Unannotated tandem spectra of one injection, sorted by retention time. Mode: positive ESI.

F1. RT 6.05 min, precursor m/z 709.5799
496.506  2
526.516  17
650.508  34
709.581  100

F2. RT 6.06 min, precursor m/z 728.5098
146.981  20
184.072  20
502.498  5
523.472  22
542.492  64
543.490  18
544.497  22
545.453  47
545.499  40
666.484  36
668.490  26
669.446  59
669.492  100
725.556  7

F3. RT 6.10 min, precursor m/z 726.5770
542.488  10
543.492  59
666.480  10
667.485  100

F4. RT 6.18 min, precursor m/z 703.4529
184.073  100
703.452  22

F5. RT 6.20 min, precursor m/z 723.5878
184.073  6
265.121  2
510.519  1
516.509  1
534.519  2
540.471  2
540.528  15
664.473  2
664.521  28
723.594  100

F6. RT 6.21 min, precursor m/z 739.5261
556.504  58
680.496  100

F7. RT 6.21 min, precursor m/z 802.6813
86.097  6
184.072  5
198.087  3
219.173  1
556.504  3
597.487  1
619.469  6
680.496  2
731.605  4
739.564  1
742.578  1
743.458  7
744.557  1
784.578  2
802.677  100

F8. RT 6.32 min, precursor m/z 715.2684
155.013  8
184.072  100
185.076  8
211.035  9
389.244  16
579.529  7

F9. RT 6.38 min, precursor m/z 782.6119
125.000  7
184.073  100
496.338  4
780.049  10

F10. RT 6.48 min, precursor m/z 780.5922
146.981  13
184.073  17
575.503  21
597.484  80
721.477  100

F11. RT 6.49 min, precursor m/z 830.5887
146.981  6
625.516  10
647.499  96
771.491  100

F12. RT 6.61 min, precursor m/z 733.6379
184.073  100
185.076  31
186.077  14

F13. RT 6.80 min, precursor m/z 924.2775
281.049  5
341.015  7
355.068  28
371.102  24
427.732  2
429.087  22
445.121  15
503.108  4
519.139  4
705.484  4
766.573  8
782.565  12
785.555  2
842.561  5
856.592  2
864.528  6
889.234  14
924.266  100

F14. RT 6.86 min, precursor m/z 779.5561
184.073  7
185.075  1
478.327  10
479.332  1
504.345  12
505.351  2
577.512  4
596.536  2
607.560  2
638.432  2
640.261  2
651.434  5
651.939  2
720.504  2
720.526  1
739.457  1
777.560  2
779.559  100

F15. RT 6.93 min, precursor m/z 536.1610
147.065  10
149.044  4
221.083  6
281.050  79
299.060  16
326.964  13
341.016  10
415.035  24
503.106  30
519.136  22
536.162  100

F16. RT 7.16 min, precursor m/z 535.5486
252.268  11
253.271  11
264.268  94
265.272  100
282.279  15
283.282  16
505.516  7
517.516  24

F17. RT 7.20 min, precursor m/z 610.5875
59.063  19
255.230  2
264.268  2
283.262  13
311.293  2
534.522  3
557.523  1
593.546  1
610.582  100

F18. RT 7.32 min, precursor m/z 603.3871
88.113  8
95.085  11
279.115  100
335.179  60

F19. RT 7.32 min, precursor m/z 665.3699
159.079  8
215.142  17
241.062  4
259.073  6
271.204  6
279.113  7
297.125  7
305.034  6
315.135  7
361.097  9
485.279  5
493.189  10
511.200  20
549.252  22
567.263  100
605.315  53
623.326  35
665.372  31

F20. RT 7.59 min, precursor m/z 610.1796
221.083  10
266.998  9
281.050  10
285.007  2
299.061  2
311.258  3
313.273  9
337.273  6
339.288  4
355.069  51
400.984  6
415.036  4
489.053  3
575.501  20
577.124  3
610.182  100

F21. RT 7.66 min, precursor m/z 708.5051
439.199  3
495.263  18
551.326  21
607.390  33
663.452  57
667.234  4
685.434  4
708.508  100

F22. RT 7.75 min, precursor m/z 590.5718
89.060  4
133.086  5
177.112  2
195.123  31
282.276  2
310.309  7
328.321  2
377.331  2
391.339  3
573.395  6
590.567  100

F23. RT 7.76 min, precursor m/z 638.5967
283.262  77
311.293  100
339.285  7
340.300  6
603.523  15
621.308  31

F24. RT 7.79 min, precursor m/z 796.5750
146.981  4
184.072  96
612.569  5
613.514  6
613.565  18
736.529  9
737.533  100
794.060  4

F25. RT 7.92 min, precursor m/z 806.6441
184.072  4
311.295  1
586.586  1
604.599  1
605.605  1
623.501  1
623.607  1
747.491  3
747.602  2
766.554  1
777.104  2
777.608  1
804.539  1
806.642  100

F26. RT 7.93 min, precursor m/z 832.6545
184.072  2
517.849  1
612.606  2
613.607  1
627.526  1
630.614  2
631.617  1
649.513  11
760.625  1
773.506  12
774.630  2
792.559  1
803.119  3
803.627  1
832.657  100

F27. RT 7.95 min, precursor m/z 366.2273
88.076  27
88.113  100
279.091  5
366.223  7

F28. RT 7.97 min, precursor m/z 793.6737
184.072  4
580.598  1
610.609  6
613.607  1
734.514  3
734.600  18
735.522  1
793.673  100

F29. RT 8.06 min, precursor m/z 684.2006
147.064  2
207.031  3
221.083  5
266.998  2
281.050  3
295.102  1
341.017  19
355.069  13
359.028  3
400.984  2
429.087  31
489.057  1
666.636  3
684.202  100

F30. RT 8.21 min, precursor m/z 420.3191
104.108  3
118.920  2
150.027  2
162.945  15
180.956  2
222.018  4
240.030  6
264.269  12
310.965  3
313.002  6
325.040  6
338.970  5
365.159  2
368.166  2
405.314  3
411.313  22
411.822  7
420.319  100

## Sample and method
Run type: pooled QC
Dataset: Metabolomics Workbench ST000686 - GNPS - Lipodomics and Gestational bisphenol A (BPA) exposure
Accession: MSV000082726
